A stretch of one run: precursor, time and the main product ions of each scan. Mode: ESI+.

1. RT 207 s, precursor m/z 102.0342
79.0167 58
88.0238 35
97.0267 100

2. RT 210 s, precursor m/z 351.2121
145.1038 19
155.0682 19
204.1786 19
275.0587 16
293.1349 16
333.1533 17
333.2061 16
336.1207 22
349.2032 17
351.2105 100

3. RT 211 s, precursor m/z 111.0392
79.0201 52
87.0018 41
87.0148 38
88.0233 100
96.0091 45
97.0287 60
98.0062 64
99.0124 69
105.0154 53
111.0398 65

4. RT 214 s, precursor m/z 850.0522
225.0926 34
251.0855 34
279.1557 34
339.9439 32
379.0078 44
398.0977 32
427.0738 38
583.3975 36
585.1946 47
807.9980 100

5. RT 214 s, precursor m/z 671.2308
85.0401 31
181.0482 100
241.0757 36
298.0588 40
331.1627 34
343.1031 49
407.2046 42
409.2149 35
501.0990 31
646.2242 38

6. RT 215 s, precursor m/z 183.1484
114.9555 26
121.1038 27
131.9739 30
141.9530 28
146.1042 24
156.1384 100
156.1694 27
159.9650 52
173.0694 27
183.1516 70

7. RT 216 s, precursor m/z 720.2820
180.9559 10
181.0485 100
199.0592 12
257.0457 10
287.1288 11
313.0894 12
313.1558 12
331.1442 15
343.1022 25
674.2477 14

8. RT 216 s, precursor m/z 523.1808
109.0982 38
121.0688 39
173.9308 43
181.0472 100
183.0720 47
198.9014 47
269.1236 38
297.1123 39
326.0938 41
507.5052 64

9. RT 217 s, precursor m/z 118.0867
102.1887 16
118.0866 100

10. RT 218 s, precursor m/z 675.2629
125.0536 14
151.0391 100
181.0515 31
221.1189 19
307.0699 15
313.0903 86
313.1433 14
314.0939 26
314.1523 17
345.1659 18

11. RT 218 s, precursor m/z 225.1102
105.0358 87
109.0629 72
151.1133 92
162.0975 70
165.1285 100
197.1167 58
206.1749 76
207.1037 63
207.1380 46
209.1514 58

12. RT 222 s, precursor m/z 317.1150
107.0465 79
108.0500 28
149.0628 28
194.0460 28
229.0527 29
260.1003 28
267.0363 43
291.0422 38
314.9684 31
317.1181 100

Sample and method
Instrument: maXis
Method: C18 positive ESI, maXis Q-TOF
Run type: blank
Project: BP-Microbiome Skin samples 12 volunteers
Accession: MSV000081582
